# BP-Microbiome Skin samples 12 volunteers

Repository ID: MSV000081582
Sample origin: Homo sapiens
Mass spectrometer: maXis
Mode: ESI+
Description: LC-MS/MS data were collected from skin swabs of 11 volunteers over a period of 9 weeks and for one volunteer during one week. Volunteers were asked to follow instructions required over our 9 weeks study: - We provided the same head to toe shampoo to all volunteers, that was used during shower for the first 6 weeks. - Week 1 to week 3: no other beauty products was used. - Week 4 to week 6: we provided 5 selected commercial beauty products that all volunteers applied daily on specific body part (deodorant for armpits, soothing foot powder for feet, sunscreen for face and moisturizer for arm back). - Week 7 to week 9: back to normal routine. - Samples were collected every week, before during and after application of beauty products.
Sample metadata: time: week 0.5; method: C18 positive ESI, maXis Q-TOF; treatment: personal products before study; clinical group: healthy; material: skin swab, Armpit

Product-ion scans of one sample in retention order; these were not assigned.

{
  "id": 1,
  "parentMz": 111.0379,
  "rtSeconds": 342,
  "data": [[81.0128,42],[87.0057,62],[88.0221,100],[90.8685,7],[99.0129,50],[100.0094,45]]
}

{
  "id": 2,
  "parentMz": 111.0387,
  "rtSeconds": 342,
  "data": [[87.0067,68],[88.0194,63],[97.0269,57],[99.0107,100],[108.0186,47]]
}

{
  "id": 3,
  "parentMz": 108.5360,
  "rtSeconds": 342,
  "data": [[90.5297,11],[95.0177,36],[97.5143,36],[98.5117,100],[98.6088,9],[99.5329,29],[100.0413,21]]
}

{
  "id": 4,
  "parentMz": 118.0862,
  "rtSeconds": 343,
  "data": [[90.9463,24],[99.9478,28],[101.0239,33],[118.0877,100]]
}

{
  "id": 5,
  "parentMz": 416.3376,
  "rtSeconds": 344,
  "data": [[145.0462,20],[151.1033,19],[168.1952,26],[238.2230,24],[263.9634,19],[312.3247,19],[317.2697,20],[328.2083,21],[339.2884,19],[340.2704,27],[355.1454,22],[372.8794,19],[377.2005,22],[416.3327,100]]
}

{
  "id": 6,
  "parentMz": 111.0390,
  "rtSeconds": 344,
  "data": [[81.1148,28],[87.0048,100],[88.0240,97],[97.0290,80],[99.0126,46],[99.1030,19],[100.0306,78],[101.0559,36],[108.0103,83]]
}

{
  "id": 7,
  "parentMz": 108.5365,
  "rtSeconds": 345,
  "data": [[79.0159,67],[86.9993,17],[96.0066,100],[98.0155,74],[98.8795,9]]
}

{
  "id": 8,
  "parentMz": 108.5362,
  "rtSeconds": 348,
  "data": [[89.0509,4],[98.5111,100]]
}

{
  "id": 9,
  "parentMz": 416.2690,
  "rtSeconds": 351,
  "data": [[90.0781,16],[111.1169,16],[146.0991,15],[151.0964,34],[153.1137,16],[167.1064,17],[169.1892,17],[211.0300,14],[211.9291,17],[301.2075,18],[319.2236,13],[319.2849,100],[319.3224,15],[399.1655,14]]
}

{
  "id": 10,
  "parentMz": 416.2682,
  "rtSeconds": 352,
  "data": [[89.0611,30],[99.1168,22],[111.1128,23],[133.0859,25],[151.0996,41],[173.0955,28],[203.1065,24],[277.2229,27],[301.1422,22],[315.1735,22],[319.2834,100],[320.2891,46],[336.3055,26],[388.3377,32]]
}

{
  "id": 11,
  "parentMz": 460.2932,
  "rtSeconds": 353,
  "data": [[154.9172,38],[195.1191,76],[263.0664,41],[321.1554,45],[339.6877,36],[363.3116,100],[364.3128,64],[370.1628,38],[380.3407,58],[381.1474,40],[381.3492,54],[415.2918,38],[458.3182,37],[458.3778,37]]
}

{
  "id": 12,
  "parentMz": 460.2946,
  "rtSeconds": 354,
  "data": [[91.0677,26],[119.0124,24],[132.1633,19],[133.0836,33],[200.0329,22],[235.1982,21],[297.2394,19],[313.2072,20],[363.3115,100],[364.3097,21],[406.7758,22],[409.1770,23],[443.2818,21],[444.2683,21]]
}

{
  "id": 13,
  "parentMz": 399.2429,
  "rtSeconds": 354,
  "data": [[87.0457,51],[100.9660,55],[139.1108,40],[151.0974,100],[169.2178,53],[263.2760,44],[278.8405,40],[296.2908,39],[319.2828,80],[320.2951,54],[320.8883,39],[355.0332,53],[384.2742,45],[397.3091,81]]
}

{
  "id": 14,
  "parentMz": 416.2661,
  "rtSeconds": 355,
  "data": [[113.1357,21],[133.0675,21],[151.0941,20],[183.0989,16],[225.1792,21],[231.0791,15],[257.1733,15],[319.2871,100],[320.2889,25],[335.1923,24],[337.3117,23],[354.2543,16],[399.2450,15],[414.2845,17]]
}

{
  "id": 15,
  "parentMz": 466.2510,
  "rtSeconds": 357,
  "data": [[177.1150,10],[200.8492,9],[254.1982,13],[275.0196,11],[325.2117,9],[332.9070,9],[343.1995,9],[383.2773,8],[385.2926,100],[385.7565,10],[386.2932,34],[405.3257,14],[406.2427,9],[464.2573,9]]
}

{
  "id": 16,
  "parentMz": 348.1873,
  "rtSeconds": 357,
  "data": [[203.1292,43],[253.2202,76],[265.1632,43],[266.3233,20],[267.0116,39],[267.2314,100],[268.2278,39],[275.2042,68],[278.8903,60],[284.2006,79],[288.9220,48],[291.1734,45],[310.1784,44],[333.3025,58]]
}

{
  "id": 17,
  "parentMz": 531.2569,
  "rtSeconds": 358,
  "data": [[89.0566,11],[95.0856,14],[221.1376,15],[245.1427,13],[339.1202,11],[370.2165,14],[385.2220,13],[411.3072,12],[415.2783,11],[437.6645,15],[452.7644,13],[454.9795,13],[473.3048,12],[531.2567,100]]
}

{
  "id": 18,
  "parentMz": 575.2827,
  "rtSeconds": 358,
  "data": [[90.9767,16],[254.2395,13],[278.1771,13],[287.6901,14],[357.2393,15],[359.2711,18],[375.2327,14],[414.1949,15],[457.3614,13],[515.3416,15],[525.2904,16],[540.3596,13],[549.1801,15],[575.2846,100]]
}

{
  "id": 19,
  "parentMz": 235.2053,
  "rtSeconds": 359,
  "data": [[107.0867,40],[147.1222,50],[150.1347,59],[151.1179,41],[161.1345,28],[173.0798,44],[178.0262,54],[192.1882,40],[194.9373,27],[217.1030,100],[217.1965,55],[217.2495,36],[219.1406,62],[219.8386,40]]
}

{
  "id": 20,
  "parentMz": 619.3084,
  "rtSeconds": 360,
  "data": [[151.1106,12],[167.0730,19],[221.1138,11],[275.1975,11],[285.9593,13],[293.2122,14],[331.1682,11],[349.2694,12],[363.3329,12],[452.9671,20],[576.8665,13],[616.1598,13],[617.2972,15],[619.3099,100]]
}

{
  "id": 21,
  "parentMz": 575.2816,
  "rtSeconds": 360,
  "data": [[89.0622,12],[95.0816,11],[175.0600,13],[177.0488,14],[267.0602,11],[276.1316,14],[318.1804,13],[327.1971,13],[329.2103,12],[495.3245,16],[525.2582,12],[547.8434,15],[559.3636,13],[575.2840,100]]
}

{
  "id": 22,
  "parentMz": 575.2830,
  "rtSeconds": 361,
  "data": [[80.0530,9],[89.0715,8],[128.1197,7],[161.0563,8],[245.0149,6],[283.1157,7],[299.2511,6],[309.1743,6],[392.2059,7],[441.1269,6],[455.3349,10],[495.3217,6],[495.3885,8],[575.2850,100]]
}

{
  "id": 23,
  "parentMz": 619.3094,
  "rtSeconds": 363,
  "data": [[123.0869,4],[195.0622,4],[202.0708,5],[214.1313,5],[319.2450,6],[458.5393,4],[471.1443,6],[484.5151,5],[499.3620,17],[500.3587,6],[525.2397,4],[531.2740,4],[554.2410,5],[619.3103,100]]
}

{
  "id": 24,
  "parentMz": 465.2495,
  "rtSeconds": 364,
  "data": [[111.0792,35],[207.9771,31],[211.0502,36],[275.1842,29],[287.8820,28],[301.2041,29],[361.2139,53],[362.2082,29],[385.2957,100],[386.2993,77],[387.2883,50],[388.2983,32],[399.8330,29],[425.1858,41]]
}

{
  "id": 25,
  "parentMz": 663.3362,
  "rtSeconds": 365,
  "data": [[133.0887,8],[177.1123,6],[243.1452,6],[288.9218,7],[331.1754,6],[367.2349,6],[391.2105,10],[493.2092,6],[543.3845,16],[544.3865,6],[560.3873,6],[563.3718,5],[583.4310,9],[663.3385,100]]
}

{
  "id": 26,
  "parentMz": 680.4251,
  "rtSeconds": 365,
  "data": [[89.0594,56],[133.0901,69],[144.0806,59],[155.1078,50],[175.0994,57],[283.0555,58],[283.1759,96],[294.2070,49],[313.1473,49],[345.2315,57],[413.1891,82],[600.4670,100],[640.6419,59],[652.4396,72]]
}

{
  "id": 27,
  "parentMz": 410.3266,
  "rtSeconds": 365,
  "data": [[151.0952,23],[192.1027,25],[212.0420,15],[233.1720,23],[235.0701,15],[239.1997,16],[270.1782,18],[296.1743,16],[311.2537,100],[312.2545,20],[391.2036,21],[391.2307,17],[393.3130,15],[410.3208,64]]
}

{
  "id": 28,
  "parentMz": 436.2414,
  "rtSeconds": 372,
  "data": [[102.0636,7],[128.1489,7],[153.1309,13],[221.9214,6],[240.2307,8],[253.2037,9],[290.1665,7],[331.9752,12],[354.6808,8],[355.2828,100],[356.2849,45],[356.7560,7],[373.2785,9],[436.2437,11]]
}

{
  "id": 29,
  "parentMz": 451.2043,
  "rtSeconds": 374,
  "data": [[89.0847,36],[219.1761,30],[239.1722,30],[275.1944,30],[290.1703,36],[293.2056,41],[305.2129,30],[355.2851,100],[355.3452,32],[356.2849,61],[401.0428,33],[410.1830,30],[435.2491,46],[435.3053,40]]
}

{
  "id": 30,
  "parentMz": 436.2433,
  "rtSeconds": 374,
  "data": [[87.0216,6],[133.0859,7],[249.1366,8],[313.7494,10],[314.8208,8],[330.0659,6],[341.2648,17],[341.3313,6],[355.2817,100],[356.2840,8],[375.6679,8],[403.3032,6],[422.2157,9],[436.2438,11]]
}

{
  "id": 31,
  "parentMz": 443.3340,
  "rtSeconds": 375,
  "data": [[154.0945,27],[253.7484,25],[275.1878,23],[306.1270,30],[309.1640,23],[312.9788,22],[313.9467,22],[387.1205,25],[388.1303,25],[388.7925,23],[389.2904,30],[402.2739,23],[419.1821,24],[443.3352,100]]
}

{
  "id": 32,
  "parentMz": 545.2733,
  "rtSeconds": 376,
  "data": [[117.0942,14],[133.0884,23],[155.0978,29],[177.1122,17],[197.1054,12],[213.1201,20],[234.1413,12],[240.1506,12],[283.1819,14],[319.2235,12],[465.3817,13],[466.3065,12],[503.2505,14],[545.2743,100]]
}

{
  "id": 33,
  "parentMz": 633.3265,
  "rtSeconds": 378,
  "data": [[89.0588,8],[102.0656,5],[177.1333,5],[193.1649,6],[199.1284,8],[213.1201,5],[215.1360,6],[257.8176,7],[315.9324,6],[353.2445,5],[513.3706,9],[514.3815,10],[553.4155,7],[633.3236,100]]
}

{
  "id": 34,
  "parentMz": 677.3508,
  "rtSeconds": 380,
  "data": [[80.0530,5],[102.0717,4],[169.1040,5],[265.0962,6],[337.1035,5],[493.1475,4],[557.4064,14],[568.3799,4],[573.3909,5],[577.4210,6],[597.4469,5],[598.4747,6],[669.6693,5],[677.3505,100]]
}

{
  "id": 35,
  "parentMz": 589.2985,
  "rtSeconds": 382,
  "data": [[89.0613,16],[102.0697,10],[124.0793,11],[133.0855,18],[142.0903,11],[168.1128,11],[190.1186,9],[241.1315,9],[469.3571,12],[509.4067,19],[510.0748,9],[515.0120,9],[587.2662,9],[589.2990,100]]
}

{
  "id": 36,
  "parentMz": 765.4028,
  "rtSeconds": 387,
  "data": [[124.0828,16],[133.0834,17],[155.0980,18],[177.1141,18],[188.1066,13],[190.1187,14],[243.1515,12],[645.4588,26],[663.4639,22],[664.4681,22],[665.4688,28],[685.5128,13],[715.3759,25],[765.4022,100]]
}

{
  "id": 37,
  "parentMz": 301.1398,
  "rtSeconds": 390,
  "data": [[81.0289,37],[87.1161,4],[157.0673,11],[163.1088,32],[185.0516,49],[253.7639,18],[285.2436,27],[301.1439,100]]
}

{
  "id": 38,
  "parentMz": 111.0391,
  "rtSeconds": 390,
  "data": [[98.5140,85],[99.0110,100],[99.5286,82]]
}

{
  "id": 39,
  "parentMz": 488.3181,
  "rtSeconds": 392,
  "data": [[124.0815,56],[127.1473,38],[146.9968,39],[220.2250,41],[259.1090,44],[278.1106,41],[327.2475,42],[336.2851,44],[348.7347,45],[389.9141,42],[391.3387,100],[392.3477,52],[432.8118,52],[466.1695,43]]
}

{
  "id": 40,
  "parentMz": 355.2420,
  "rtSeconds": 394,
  "data": [[104.0616,21],[147.0787,15],[148.0810,14],[149.0623,16],[155.0780,16],[177.0916,100],[179.0914,18],[194.9262,19],[220.9335,13],[226.1437,15],[233.1507,16],[288.9184,48],[316.1516,14],[355.2401,25]]
}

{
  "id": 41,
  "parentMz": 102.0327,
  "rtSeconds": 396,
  "data": [[79.0158,29],[87.9568,28],[88.0218,100],[97.0260,61]]
}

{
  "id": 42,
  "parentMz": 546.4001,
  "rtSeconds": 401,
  "data": [[89.0593,54],[102.0637,45],[124.0761,48],[129.0771,45],[131.0720,44],[146.0969,48],[147.0934,42],[168.1078,42],[255.2341,78],[265.1698,43],[271.1237,45],[299.1380,47],[481.2743,59],[546.4076,100]]
}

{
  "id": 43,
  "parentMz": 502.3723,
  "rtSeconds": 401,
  "data": [[102.0658,98],[124.0772,52],[133.0860,52],[166.0828,49],[177.1099,98],[178.9932,50],[188.1012,48],[221.1377,99],[291.2370,100],[322.2003,67],[422.9065,50],[456.3459,49],[467.3682,54],[502.3791,99]]
}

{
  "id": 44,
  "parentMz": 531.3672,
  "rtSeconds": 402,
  "data": [[89.0585,39],[124.0790,31],[131.0686,20],[133.0866,100],[144.0783,23],[155.1055,32],[177.1181,20],[178.1166,22],[219.1055,22],[232.1322,25],[258.8949,21],[385.1830,23],[460.2997,22],[521.8608,23]]
}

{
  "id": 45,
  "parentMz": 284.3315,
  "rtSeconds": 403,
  "data": [[107.0888,22],[107.9629,28],[108.8737,13],[111.1212,21],[122.1010,16],[157.1149,22],[166.9164,20],[167.1425,25],[199.1736,22],[247.2388,15],[248.2369,18],[264.9076,20],[265.2585,35],[284.3285,100]]
}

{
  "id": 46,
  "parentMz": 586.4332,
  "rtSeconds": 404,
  "data": [[83.0491,47],[102.0696,100],[108.0826,58],[117.0890,46],[221.1196,60],[250.1521,59],[274.1826,55],[301.8357,54],[339.2259,60],[356.8518,65],[540.3727,47],[561.3915,55],[572.9670,56],[575.5920,47]]
}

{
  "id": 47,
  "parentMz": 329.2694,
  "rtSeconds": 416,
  "data": [[77.0037,71],[85.0632,64],[93.0682,63],[97.0477,54],[121.1006,94],[237.2202,82],[251.2087,65],[281.1958,74],[296.2361,84],[311.2592,49],[311.9877,53],[327.2440,53],[327.3843,49],[329.2646,100]]
}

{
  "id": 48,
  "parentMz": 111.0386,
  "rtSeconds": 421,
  "data": [[87.0068,83],[88.0217,100],[97.0262,85],[98.0058,57],[99.9718,15]]
}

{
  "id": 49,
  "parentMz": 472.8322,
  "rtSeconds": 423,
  "data": [[89.0579,63],[107.0683,50],[133.0841,97],[142.0928,60],[177.1116,50],[195.1185,98],[206.1524,56],[241.1348,55],[323.2363,59],[362.2282,100],[371.2387,52],[461.8428,89],[464.3472,56],[471.2431,98]]
}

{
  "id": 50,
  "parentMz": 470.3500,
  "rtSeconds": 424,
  "data": [[117.0923,71],[133.0791,71],[133.1021,64],[178.1140,78],[218.9644,73],[227.1317,73],[238.9418,89],[327.1831,62],[362.2126,88],[370.7371,100],[380.3099,77],[391.3361,64],[443.2971,75],[462.3365,100]]
}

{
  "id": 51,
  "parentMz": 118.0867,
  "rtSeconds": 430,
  "data": [[100.0234,19],[118.0857,100]]
}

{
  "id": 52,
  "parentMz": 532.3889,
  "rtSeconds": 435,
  "data": [[102.0656,20],[125.0310,16],[133.0903,20],[150.0591,17],[203.1261,14],[213.1201,17],[249.1425,15],[262.9178,16],[276.8851,13],[311.1942,17],[358.8487,15],[413.2763,14],[452.4127,18],[532.3924,100]]
}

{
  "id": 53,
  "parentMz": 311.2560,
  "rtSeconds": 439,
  "data": [[149.1353,13],[178.0157,14],[205.1971,15],[293.2225,14],[293.2769,11],[309.2513,5],[311.2589,100]]
}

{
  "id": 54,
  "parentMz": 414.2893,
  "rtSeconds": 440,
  "data": [[82.9496,39],[107.0684,100],[109.0977,43],[137.1039,62],[187.0338,34],[188.0710,39],[249.2589,41],[288.9161,39],[295.1865,55],[317.3045,72],[317.3476,57],[319.3126,37],[373.8436,39],[403.3069,40]]
}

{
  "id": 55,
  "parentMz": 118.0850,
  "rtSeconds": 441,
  "data": [[118.0887,100]]
}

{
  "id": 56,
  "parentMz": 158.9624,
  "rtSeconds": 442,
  "data": [[90.9762,100],[140.9835,29],[142.0051,50]]
}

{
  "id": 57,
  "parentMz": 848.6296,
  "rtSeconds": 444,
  "data": [[133.0856,30],[134.0878,24],[177.1099,33],[417.8078,19],[461.9006,19],[551.2321,19],[552.7967,18],[709.3966,19],[715.0946,22],[715.3392,22],[809.8039,25],[831.6048,22],[844.2294,25],[848.6320,100]]
}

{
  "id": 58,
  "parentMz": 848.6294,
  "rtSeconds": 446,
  "data": [[133.0882,65],[177.1099,40],[199.1737,37],[221.1377,40],[241.2613,36],[298.1794,44],[309.1956,36],[329.3044,40],[455.3358,40],[486.2501,36],[745.4617,40],[804.2861,59],[810.0074,40],[848.6271,100]]
}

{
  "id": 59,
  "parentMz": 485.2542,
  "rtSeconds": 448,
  "data": [[123.0385,25],[133.0836,29],[142.9375,17],[177.1150,29],[223.1315,31],[227.1284,20],[284.2643,25],[286.8240,14],[295.2548,22],[299.1859,30],[405.3557,25],[449.8923,12],[483.3305,22],[485.2545,100]]
}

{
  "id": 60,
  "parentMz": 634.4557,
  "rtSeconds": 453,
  "data": [[147.1030,15],[182.9134,14],[252.9383,15],[277.8986,19],[292.0527,20],[301.1422,21],[361.0744,15],[372.2733,22],[373.1292,18],[554.4708,14],[570.3440,14],[585.9984,19],[631.4275,19],[634.4564,100]]
}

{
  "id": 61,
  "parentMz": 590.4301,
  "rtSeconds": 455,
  "data": [[89.0546,16],[142.1186,20],[155.0953,18],[184.9461,19],[205.1428,21],[239.1474,17],[292.9160,26],[493.4067,19],[510.4355,29],[586.8932,22],[587.3412,18],[587.4810,21],[588.0207,18],[590.4335,100]]
}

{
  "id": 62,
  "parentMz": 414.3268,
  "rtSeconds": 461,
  "data": [[114.0913,35],[140.0712,34],[172.9907,51],[175.0362,30],[185.1191,45],[223.8505,9],[297.2459,28],[303.9461,36],[305.9874,43],[322.9316,33],[369.1973,33],[393.9240,22],[412.7107,21],[414.3252,100]]
}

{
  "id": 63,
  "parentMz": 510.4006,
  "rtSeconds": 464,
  "data": [[80.9431,30],[97.0986,28],[99.0773,27],[99.1158,28],[111.0710,26],[125.0312,25],[153.0918,52],[257.9713,28],[283.1737,34],[381.3302,42],[465.3842,54],[493.4167,69],[508.0165,30],[510.4037,100]]
}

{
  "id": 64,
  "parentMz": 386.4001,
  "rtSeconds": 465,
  "data": [[133.0882,39],[217.1910,35],[293.1169,43],[304.8204,47],[317.9074,35],[318.9149,36],[334.3522,32],[338.3784,51],[339.3763,36],[350.3779,38],[368.3854,78],[369.3930,46],[384.4028,34],[386.4048,100]]
}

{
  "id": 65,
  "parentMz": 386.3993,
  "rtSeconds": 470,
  "data": [[85.1182,54],[168.1799,72],[181.2102,56],[200.0077,64],[212.0509,45],[217.0710,43],[219.1378,47],[298.0970,49],[315.9858,51],[320.8564,49],[324.3663,100],[338.3830,54],[368.3810,99],[384.3484,57]]
}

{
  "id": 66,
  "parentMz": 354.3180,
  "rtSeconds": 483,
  "data": [[83.0093,13],[126.8940,4],[226.9499,41],[234.2052,17],[240.8967,27],[254.2043,11],[261.2155,20],[308.9050,27],[313.1894,39],[331.3031,100],[332.3051,27],[349.3176,48],[351.3081,25],[354.3191,52]]
}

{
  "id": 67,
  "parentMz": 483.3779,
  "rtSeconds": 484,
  "data": [[177.1096,23],[216.9214,20],[226.2633,23],[232.1531,20],[352.9197,28],[355.7899,22],[420.7133,23],[430.9566,23],[439.7124,21],[447.7441,22],[480.4323,21],[480.9727,29],[481.3545,54],[483.3772,100]]
}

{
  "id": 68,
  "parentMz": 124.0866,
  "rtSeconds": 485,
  "data": [[124.0861,100]]
}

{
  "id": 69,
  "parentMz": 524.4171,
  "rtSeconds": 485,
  "data": [[89.0585,40],[133.0895,46],[133.0931,53],[139.0733,43],[151.0130,46],[163.1496,45],[177.1151,42],[205.1003,50],[209.0969,55],[247.8799,47],[249.8682,50],[315.2784,42],[507.4232,100],[508.4183,97]]
}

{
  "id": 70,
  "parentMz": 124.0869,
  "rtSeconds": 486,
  "data": [[88.5246,27],[124.0877,100]]
}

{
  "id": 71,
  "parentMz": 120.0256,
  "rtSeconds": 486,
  "data": [[93.0457,38],[109.5156,100],[111.0207,52]]
}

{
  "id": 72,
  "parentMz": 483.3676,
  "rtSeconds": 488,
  "data": [[83.0528,20],[113.1399,27],[183.2119,28],[256.8228,21],[313.2248,16],[317.8436,21],[337.2811,20],[348.2485,22],[348.9018,21],[436.3883,15],[480.3905,24],[481.2527,20],[481.3495,16],[483.3726,100]]
}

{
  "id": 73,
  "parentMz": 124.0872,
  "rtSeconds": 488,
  "data": [[123.0958,79],[124.0372,25],[124.0871,100],[124.1324,13]]
}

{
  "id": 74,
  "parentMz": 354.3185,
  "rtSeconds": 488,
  "data": [[97.1162,60],[101.0421,48],[146.1064,45],[173.1478,64],[181.1994,45],[207.1838,58],[216.9196,52],[226.9607,44],[242.8477,47],[243.2134,51],[331.3047,48],[335.2178,55],[351.3419,45],[354.3180,100]]
}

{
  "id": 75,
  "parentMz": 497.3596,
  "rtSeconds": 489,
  "data": [[184.1414,56],[216.9156,48],[226.9526,46],[240.1507,64],[362.2159,88],[381.2817,100],[382.2779,49],[385.2411,61],[408.8311,69],[428.6694,60],[439.3160,58],[455.0130,52],[461.1996,76],[494.3843,79]]
}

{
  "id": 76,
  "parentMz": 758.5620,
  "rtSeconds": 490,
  "data": [[117.0622,25],[117.0902,22],[133.0907,19],[140.0669,17],[184.0717,17],[341.2619,20],[465.9729,17],[507.2375,19],[569.6708,19],[599.6922,18],[617.7410,19],[680.6729,16],[686.7495,19],[758.5645,100]]
}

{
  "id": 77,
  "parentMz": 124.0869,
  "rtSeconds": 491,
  "data": [[95.5049,22],[124.0867,100]]
}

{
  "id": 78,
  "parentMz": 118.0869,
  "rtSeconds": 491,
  "data": [[118.0854,100]]
}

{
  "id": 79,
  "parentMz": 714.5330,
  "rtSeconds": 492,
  "data": [[117.0902,92],[133.0826,86],[166.0727,86],[168.0383,99],[205.1092,73],[211.0392,91],[299.2827,94],[316.2266,80],[354.1653,91],[368.7993,82],[383.2701,74],[553.4236,79],[647.6311,79],[712.6784,100]]
}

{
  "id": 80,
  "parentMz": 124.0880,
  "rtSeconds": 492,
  "data": [[107.0581,24],[124.0876,100]]
}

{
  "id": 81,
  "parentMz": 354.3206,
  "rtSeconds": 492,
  "data": [[90.9711,21],[147.0815,27],[159.1198,30],[169.0345,27],[184.8898,21],[213.0801,22],[218.9204,22],[238.9482,22],[295.1461,27],[299.0420,21],[311.1881,21],[331.2988,100],[332.3005,23],[339.2122,24]]
}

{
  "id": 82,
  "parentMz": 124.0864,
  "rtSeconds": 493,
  "data": [[79.3786,13],[124.0877,100]]
}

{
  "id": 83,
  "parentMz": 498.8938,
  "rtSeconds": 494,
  "data": [[158.9634,86],[162.9034,51],[184.8869,100],[242.8479,49],[249.2057,58],[252.8815,71],[297.9872,54],[310.8897,49],[313.2707,47],[360.3269,60],[382.7716,49],[419.6584,46],[434.8824,52],[497.3551,46]]
}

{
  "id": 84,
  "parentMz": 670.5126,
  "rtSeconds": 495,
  "data": [[97.1025,25],[117.0943,35],[133.0879,28],[177.1071,22],[242.1915,23],[244.1569,23],[320.1658,23],[337.0877,23],[487.3552,25],[543.1542,27],[608.5793,31],[650.4967,22],[653.6796,25],[670.5083,100]]
}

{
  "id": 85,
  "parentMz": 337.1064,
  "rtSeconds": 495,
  "data": [[89.0585,10],[184.8814,17],[222.9178,22],[230.8587,15],[281.2091,26],[304.2620,10],[318.8830,22],[319.2985,26],[335.1888,27],[337.1074,100]]
}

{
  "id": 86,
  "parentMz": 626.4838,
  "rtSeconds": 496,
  "data": [[80.9485,12],[83.0873,14],[89.0585,12],[107.9691,11],[185.8938,13],[296.9894,11],[503.1710,11],[527.0507,11],[556.8610,12],[581.4684,13],[609.5037,10],[623.6044,10],[624.5480,10],[626.4818,100]]
}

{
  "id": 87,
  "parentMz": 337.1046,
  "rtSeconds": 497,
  "data": [[120.0775,31],[190.8980,46],[193.1624,48],[210.8801,49],[218.8613,32],[236.8782,26],[279.9006,47],[319.2915,28],[335.2800,38],[337.1008,100]]
}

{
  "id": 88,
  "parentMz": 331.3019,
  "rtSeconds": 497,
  "data": [[118.9821,58],[131.0823,64],[133.1020,72],[147.0838,78],[149.0601,68],[187.0938,72],[208.1351,47],[220.9072,63],[251.1710,43],[259.0516,74],[308.9010,100],[309.9930,45],[312.1950,62],[329.2394,60]]
}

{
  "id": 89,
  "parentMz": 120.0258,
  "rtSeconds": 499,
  "data": [[98.0038,40],[98.0176,32],[111.0228,100],[112.0263,62]]
}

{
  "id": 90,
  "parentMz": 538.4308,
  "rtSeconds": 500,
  "data": [[99.1169,19],[133.0875,29],[188.1013,16],[199.7802,18],[221.1407,34],[283.1764,25],[314.2415,18],[401.8715,18],[449.9434,19],[493.4037,25],[494.4260,36],[521.4404,16],[531.3542,17],[538.4302,100]]
}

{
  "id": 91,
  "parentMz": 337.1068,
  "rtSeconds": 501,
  "data": [[90.9767,37],[158.9718,53],[182.9485,29],[185.9833,50],[202.9991,4],[208.8930,33],[226.9280,19],[271.0877,21],[277.2166,29],[302.8076,30],[307.8443,34],[312.8980,31],[318.9862,44],[337.1056,100]]
}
